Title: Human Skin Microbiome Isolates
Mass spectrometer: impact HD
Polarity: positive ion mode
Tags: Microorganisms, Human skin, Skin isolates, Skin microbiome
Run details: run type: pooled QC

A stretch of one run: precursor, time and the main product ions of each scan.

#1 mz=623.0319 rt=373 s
289.9310:8 290.9165:4 331.9448:11 351.9503:10 353.9482:4 393.9640:20 413.9697:13 415.9664:12 455.9819:19 457.9800:6 475.9910:21 477.9852:40 478.9860:4 540.0039:97 541.0060:9 558.0145:31 623.0310:100

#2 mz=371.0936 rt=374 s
73.0140:21 74.0150:4 91.0263:8 149.0225:6 151.0009:3 167.0354:11 169.0166:5 225.0274:7 250.9552:9 266.9866:40 267.9872:9 268.9667:24 269.9661:6 270.9654:3 281.0389:13 282.0476:3 283.0174:12 284.0236:2 284.9972:100 285.9981:24 286.9956:16 287.9964:3 299.0501:29 300.0511:9 301.0491:7 303.0080:7 304.0126:3 355.0602:7

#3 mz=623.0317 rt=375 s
289.9320:6 331.9437:11 351.9520:7 353.9468:4 393.9637:23 395.9609:5 413.9713:12 415.9672:14 455.9826:17 457.9804:5 475.9894:21 477.9853:36 540.0039:100 541.0054:9 558.0152:32 623.0313:98

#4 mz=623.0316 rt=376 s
125.9664:4 269.9234:5 289.9308:9 290.9156:4 291.9266:4 329.9475:4 331.9442:12 351.9507:7 353.9471:5 373.9565:4 393.9632:21 395.9596:4 413.9711:14 415.9666:12 455.9830:18 457.9776:6 475.9910:22 477.9852:41 540.0041:100 541.0080:10 558.0141:31 623.0314:95

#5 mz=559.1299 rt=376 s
559.1297:46 559.4157:100

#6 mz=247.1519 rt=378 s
107.0333:7 120.0542:17 124.0609:100 125.0638:5 148.0635:41 154.0512:10 165.0900:9

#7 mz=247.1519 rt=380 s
83.0279:5 98.0276:6 107.0331:6 120.0549:29 124.0608:100 148.0637:60 154.0514:21 165.0911:8

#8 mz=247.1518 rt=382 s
98.0305:5 107.0335:8 108.0346:3 120.0535:13 124.0613:100 125.0663:5 148.0632:21 154.0524:6 165.0923:14 172.0904:5 189.0971:4 217.1135:4

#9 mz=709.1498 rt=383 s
71.0523:3 81.0375:3 85.0691:4 96.0582:2 115.0612:3 135.0932:2 137.1067:3 239.2241:3 299.2471:11 300.2524:2 311.2820:3 313.2635:8 341.2562:4 353.2569:4 381.2897:5 425.3668:3 523.4701:7 524.4752:3 535.4669:5 536.4755:3 537.4854:47 538.4901:17 565.5159:3 691.1357:3 706.5122:3 707.1685:4 707.6280:3 709.1490:100

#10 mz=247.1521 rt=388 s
98.0321:4 107.0318:12 120.0542:9 124.0611:100 148.0639:30 149.0671:4 154.0510:9 165.0919:9 166.0943:4 170.0812:4

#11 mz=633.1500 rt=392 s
223.0461:2 224.0463:1 225.0255:1 225.0431:1 226.0283:1 227.0231:1 282.0379:1 284.9984:1 285.9977:1 286.9952:1 299.0499:2 300.0517:1 301.0477:2 355.0601:3 356.0614:1 357.0591:4 358.0598:1 359.0236:1 360.0201:1 361.0243:1 373.0938:1 633.1500:100

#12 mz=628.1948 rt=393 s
73.0136:6 149.0209:5 167.0338:7 223.0469:45 224.0474:14 225.0279:25 266.9843:9 267.9868:5 281.0385:10 284.9982:42 285.9986:14 286.9935:5 297.0698:7 299.0507:48 300.0498:12 301.0467:6 303.0104:5 341.0096:8 355.0609:100 356.0614:40 357.0605:21 358.0591:5 359.0196:25 360.0204:8 371.0939:22 372.0953:9 373.0887:7 429.0839:11

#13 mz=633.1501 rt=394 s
73.0143:1 223.0465:3 224.0477:1 225.0389:2 226.0303:1 227.0264:1 268.9808:1 284.9979:2 285.9978:1 286.9955:2 299.0493:2 300.0513:1 301.0472:2 355.0608:2 356.0605:3 357.0584:5 358.0595:1 359.0176:1 360.0219:1 361.0179:1 371.0907:1 373.0874:1 431.0773:1 633.1495:100

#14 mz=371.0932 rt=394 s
73.0137:19 91.0271:10 149.0214:15 151.0020:4 167.0333:8 225.0267:9 250.9537:3 265.0077:3 266.9856:39 267.9882:6 268.9681:28 269.9645:9 270.9619:4 281.0372:20 283.0156:15 284.0230:5 284.9963:100 285.9984:23 286.9961:19 287.9981:4 299.0496:44 300.0506:10 301.0476:3 303.0069:10 304.0156:4 355.0582:9 356.0607:3 369.4268:3

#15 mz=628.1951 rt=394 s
73.0138:8 149.0223:6 167.0345:7 207.0142:6 223.0471:51 224.0476:11 225.0271:26 266.9853:13 281.0381:15 282.0386:5 284.9970:40 285.9984:10 286.9966:6 297.0711:6 299.0500:48 300.0509:14 301.0493:7 341.0083:7 355.0611:100 356.0613:38 357.0598:22 359.0208:22 360.0201:9 361.0182:6 371.0934:16 372.0936:7 373.0765:5 429.0836:7

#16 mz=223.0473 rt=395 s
73.0130:6 132.9886:3 150.9997:3 164.9582:2 169.0131:5 180.9683:3 188.9997:3 190.9817:59 191.9830:8 192.9752:6 194.9792:3 195.9774:2 196.9557:5 207.0144:68 208.0141:8 208.9937:100 209.9951:10 210.9907:13 214.9697:6 215.9690:2

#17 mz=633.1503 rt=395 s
73.0137:1 223.0476:2 224.0487:1 225.0395:1 226.0265:1 227.0229:1 281.0386:1 283.0352:1 284.9980:2 285.9980:1 286.9945:2 299.0503:2 300.0507:1 301.0479:2 355.0612:3 356.0613:2 357.0583:4 358.0594:1 359.0196:1 360.0213:1 361.0183:1 371.0936:1 373.0883:1 633.1498:100

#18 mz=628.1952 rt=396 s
73.0135:6 149.0228:7 167.0340:7 207.0144:6 223.0468:46 224.0478:14 225.0269:27 226.0287:6 266.9854:9 281.0389:14 284.9970:39 285.9982:10 286.9948:6 297.0707:5 299.0497:49 300.0512:13 301.0469:9 303.0081:6 341.0088:7 355.0612:100 356.0616:40 357.0593:22 359.0191:23 360.0202:8 361.0209:6 371.0933:17 372.0928:8 429.0817:9

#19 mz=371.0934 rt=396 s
73.0145:27 91.0255:5 147.0435:5 149.0226:11 167.0341:15 169.0155:7 225.0268:10 250.9538:6 265.0080:5 266.9852:55 267.9843:21 268.9649:32 269.9675:11 270.9610:7 281.0397:13 283.0192:17 284.0201:7 284.9985:100 285.9979:36 286.9964:14 287.9942:4 299.0502:48 300.0481:7 301.0473:6 303.0097:17 304.0085:6 355.0605:13 368.4180:8

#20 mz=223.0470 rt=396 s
73.0136:6 129.0439:3 136.9845:3 150.9986:7 164.9624:3 169.0121:8 189.0036:3 190.9813:53 191.9817:9 192.9802:7 193.9762:3 194.9803:3 196.9556:11 207.0142:60 208.0135:5 208.9935:100 209.9938:11 210.9881:5 214.9664:7

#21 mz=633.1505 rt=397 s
73.0138:1 123.0159:1 223.0472:2 224.0470:2 225.0291:2 226.0275:1 227.0238:2 266.9845:1 282.0410:1 283.0282:1 284.9974:3 285.9973:2 286.9955:2 299.0513:2 300.0508:2 301.0465:3 302.0492:1 303.0109:1 355.0599:3 356.0598:2 357.0580:5 358.0561:2 359.0268:1 361.0164:1 372.0882:1 373.0897:1 431.0799:1 633.1495:100

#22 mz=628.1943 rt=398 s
91.0284:9 167.0352:8 223.0458:40 224.0476:15 225.0264:27 255.2152:16 266.9891:15 281.0390:14 283.2500:19 284.9977:42 286.0007:9 286.9981:9 299.0485:50 300.0500:15 301.0506:8 355.0612:100 356.0626:36 357.0559:12 359.0228:30 360.0251:10 371.0914:14 372.0908:11 373.0735:11 429.0781:9 625.0378:25 625.2760:9 626.0420:8 626.5845:10

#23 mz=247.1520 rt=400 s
83.0284:4 107.0341:6 120.0546:10 124.0611:100 125.0629:4 148.0634:20 153.0437:3 154.0514:8 165.0932:9 206.1212:2

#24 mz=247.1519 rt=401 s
83.0295:3 107.0328:7 120.0547:13 124.0613:100 125.0625:6 148.0630:28 154.0513:10 165.0924:12

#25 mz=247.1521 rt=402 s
83.0310:4 107.0321:8 120.0547:7 124.0610:100 125.0640:5 148.0641:26 154.0534:6 165.0915:17

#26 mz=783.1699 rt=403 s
109.0726:1 123.0928:1 184.0551:15 194.9832:3 223.0477:2 224.0456:2 355.0635:3 356.0625:2 523.4708:12 524.4725:5 525.4695:1 593.5481:1 779.4828:2 781.1938:5 781.4904:1 783.1686:100

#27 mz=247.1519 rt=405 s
98.0293:4 103.0270:2 107.0316:7 120.0538:12 124.0606:100 125.0613:3 148.0633:33 153.0449:3 154.0498:6 165.0919:8 189.0947:5

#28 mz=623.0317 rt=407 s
269.9250:5 289.9321:6 331.9431:12 351.9508:7 353.9463:5 393.9638:22 413.9712:13 415.9663:14 455.9825:21 457.9798:5 475.9905:21 477.9859:37 540.0038:96 541.0070:9 558.0152:33 623.0316:100

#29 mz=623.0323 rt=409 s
289.9308:6 331.9445:9 351.9519:7 353.9465:4 393.9632:18 413.9709:13 415.9669:12 455.9830:17 457.9792:5 475.9888:20 477.9850:38 540.0046:100 541.0074:9 558.0156:31 623.0311:98

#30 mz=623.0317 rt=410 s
269.9245:4 289.9311:7 331.9442:11 333.9400:4 351.9525:9 353.9478:4 393.9642:23 395.9575:4 413.9712:12 415.9665:16 455.9823:19 457.9787:6 475.9883:21 477.9845:36 540.0032:100 541.0076:9 558.0145:32 623.0307:99

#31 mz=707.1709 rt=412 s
167.0335:1 194.9841:2 223.0485:2 224.0503:1 225.0282:1 281.0359:1 284.9988:2 285.9992:1 286.9960:1 299.0507:2 299.2470:1 300.0506:1 301.0464:2 355.0614:5 356.0607:3 357.0591:6 358.0600:1 359.0215:2 360.0208:1 361.0190:2 371.0913:1 372.0931:1 373.0927:1 429.0818:1 431.0808:2 537.4861:4 538.4852:1 707.1707:100

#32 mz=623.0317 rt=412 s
289.9321:7 291.9271:4 331.9450:9 351.9511:6 353.9477:5 393.9634:21 413.9720:14 415.9669:12 455.9823:19 457.9798:6 475.9902:22 477.9860:37 540.0042:100 541.0057:10 558.0151:29 623.0319:97

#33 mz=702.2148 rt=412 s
73.0137:8 149.0218:8 167.0335:11 194.9839:27 223.0473:46 225.0273:17 266.9865:9 281.0375:14 284.9973:36 285.9988:7 297.0699:10 299.0502:49 300.0510:14 301.0493:7 341.0074:14 355.0609:100 356.0627:39 357.0582:22 359.0201:50 360.0203:15 361.0182:14 371.0922:24 372.0940:9 373.0786:6 429.0817:25 430.0840:11 431.0832:7 445.1131:6

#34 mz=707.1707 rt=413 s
149.0211:1 194.9834:2 223.0477:3 224.0476:1 225.0298:1 227.0224:1 281.0385:1 284.9973:2 285.9990:1 286.9950:1 299.0507:3 300.0514:1 301.0479:2 341.0083:1 343.0071:1 355.0608:4 356.0613:3 357.0593:5 358.0607:1 359.0193:2 360.0215:2 361.0172:2 362.0219:1 371.0938:1 373.0892:1 431.0807:1 537.4853:2 707.1701:100

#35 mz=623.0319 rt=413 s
289.9322:6 290.9153:5 331.9447:12 351.9513:8 393.9636:19 413.9712:13 415.9669:13 455.9832:19 457.9787:6 475.9905:21 477.9854:34 540.0038:100 541.0073:11 558.0151:31 623.0316:96

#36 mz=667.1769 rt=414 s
73.0137:9 147.0426:8 149.0216:18 167.0339:20 221.0673:10 225.0266:30 239.0793:27 240.0810:6 266.9848:8 284.9971:22 285.9981:5 299.0509:16 300.0500:7 311.2827:7 341.0086:28 342.0076:10 342.9975:8 355.0614:26 356.0633:8 357.0587:5 359.0199:100 360.0204:39 361.0182:16 418.9903:6 429.0828:20 430.0820:10 431.0797:5 523.4672:9

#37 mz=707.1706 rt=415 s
149.0218:1 167.0350:1 194.9844:1 223.0470:2 224.0477:1 225.0299:1 266.9855:1 281.0399:1 284.9968:2 285.9990:1 286.9955:1 299.0498:3 300.0506:1 301.0478:2 355.0614:4 356.0623:3 357.0593:5 358.0583:1 359.0197:2 360.0219:1 361.0182:3 362.0182:1 372.0943:1 373.0911:1 429.0815:1 431.0808:2 537.4871:2 707.1703:100

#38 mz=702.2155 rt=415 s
73.0136:9 149.0217:8 167.0340:9 194.9842:15 223.0470:40 224.0476:9 225.0273:22 266.9857:7 281.0386:13 284.9973:31 285.9977:9 297.0714:11 299.0507:52 300.0500:15 301.0487:8 341.0081:13 355.0610:100 356.0609:34 357.0594:22 359.0199:45 360.0188:17 361.0172:9 371.0926:23 372.0941:9 429.0830:20 430.0829:10 431.0813:6 445.1140:6

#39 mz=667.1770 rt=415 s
73.0138:14 147.0427:7 149.0218:19 167.0341:24 168.0367:5 221.0670:9 225.0262:24 226.0251:5 239.0795:22 281.0394:5 284.9971:18 299.0493:15 300.0490:7 303.0088:5 311.2875:5 341.0074:25 342.0069:9 342.9970:7 355.0599:30 356.0623:14 359.0195:100 360.0194:35 361.0179:20 418.9916:7 429.0837:18 430.0837:7 523.4683:10 524.4687:5

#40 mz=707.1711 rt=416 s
73.0138:1 149.0222:1 167.0340:1 194.9844:2 223.0470:3 224.0479:1 225.0316:1 281.0387:1 284.9970:2 285.9976:1 286.9958:1 299.0511:3 300.0512:2 301.0486:2 343.0055:1 355.0611:4 356.0607:4 357.0599:5 358.0598:1 359.0195:2 360.0205:2 361.0175:3 371.0934:1 373.0895:1 430.0840:1 431.0807:1 537.4841:2 707.1698:100

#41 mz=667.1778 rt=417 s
73.0141:16 149.0207:26 167.0333:18 221.0706:12 225.0267:40 239.0802:31 240.0833:7 283.2532:13 284.9980:24 299.0507:21 300.0510:8 311.2850:12 341.0076:36 342.0103:7 355.0612:29 356.0600:15 359.0201:100 360.0206:30 361.0152:25 362.0164:7 418.9919:6 429.0845:17 430.0862:9 431.0792:8 495.4377:8 496.2654:8 523.4709:21 524.4700:10

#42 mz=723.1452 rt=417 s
83.0529:3 95.0552:6 97.0709:6 109.0737:8 111.0912:3 123.0904:4 137.1082:3 151.1272:3 194.9834:7 198.9543:3 299.2464:12 300.2512:4 313.2602:5 327.2801:15 328.2861:4 355.2730:3 525.4868:2 537.4831:4 549.4896:8 550.4904:4 551.5013:100 552.5060:36 553.5117:7 625.5168:2 685.4382:23 686.4412:10 721.3640:2 721.4792:3

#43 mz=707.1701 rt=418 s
95.0552:3 109.0730:2 115.0579:2 123.0892:3 167.0332:2 194.9840:21 196.9861:2 223.0432:2 225.0307:2 284.9963:2 299.0485:2 299.2424:4 300.0515:2 301.0492:3 327.2784:3 355.0605:3 356.0655:3 357.0586:5 358.0571:2 360.0214:2 361.0154:3 373.0915:2 509.4519:2 510.4577:3 537.4866:23 538.4888:7 704.4554:3 707.1702:100

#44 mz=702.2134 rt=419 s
115.0618:4 123.0925:3 163.9841:2 184.0557:3 194.9838:100 207.0105:3 223.0474:8 225.0260:4 281.0414:4 284.9987:5 297.0677:3 299.0498:13 299.2452:4 300.0511:3 341.0135:4 355.0612:21 356.0605:10 357.0597:7 358.0581:3 359.0179:9 360.0204:4 361.0128:3 371.0933:5 429.0832:5 430.0785:2 509.4540:19 510.4594:6 531.4319:4

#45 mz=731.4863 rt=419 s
176.9718:3 194.9841:100 195.9872:3 196.9909:2 419.2117:3 537.4854:15 538.4907:8 559.4709:5 560.4758:3 644.0110:3 687.4439:4 729.4739:2 731.4885:13

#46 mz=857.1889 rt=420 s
194.9803:2 223.0452:2 284.8013:1 299.0554:2 301.0487:1 355.0589:2 357.0570:1 359.0147:1 372.1313:2 373.0927:2 430.0762:2 685.4609:1 855.2170:2 857.1897:100

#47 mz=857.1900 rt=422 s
301.0457:1 355.0580:2 356.0590:1 357.0611:3 551.4980:2 769.4812:1 855.2311:3 857.1878:100

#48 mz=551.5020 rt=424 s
83.0534:15 95.0569:44 109.0727:25 123.0925:16 137.1090:24 171.0450:16 211.1710:15 223.0493:15 239.0801:15 296.3217:25 299.0551:23 355.0602:21 551.5016:100

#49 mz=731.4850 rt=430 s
176.9733:3 194.9840:100 195.9870:9 236.9276:2 419.2069:3 537.4838:14 538.4920:6 559.4631:4 563.5063:3 686.4327:3 687.4405:6 731.4849:13

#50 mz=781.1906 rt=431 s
223.0465:5 224.0506:1 225.0284:2 266.9906:2 281.0411:1 283.0320:1 284.9971:4 286.0019:1 286.9959:1 299.0509:6 300.0501:4 301.0489:3 355.0617:10 356.0620:9 357.0599:9 358.0604:3 359.0206:3 359.0572:1 360.0225:3 361.0181:3 371.0943:3 372.0945:2 373.0916:2 429.0821:2 430.0843:2 431.0841:2 725.4445:1 781.1902:100

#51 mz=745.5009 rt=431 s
149.0219:4 167.0345:6 176.9728:3 194.9836:100 195.9867:5 221.0673:3 225.0252:3 239.0784:4 281.0383:5 282.0393:4 299.0499:12 299.2452:4 300.0486:6 301.0479:8 341.0059:3 342.0099:2 359.0186:7 360.0214:5 361.0167:5 416.0352:4 417.0255:3 419.2065:3 447.2433:3 551.4999:12 552.5032:5 553.5079:2 573.4861:3 745.4979:18
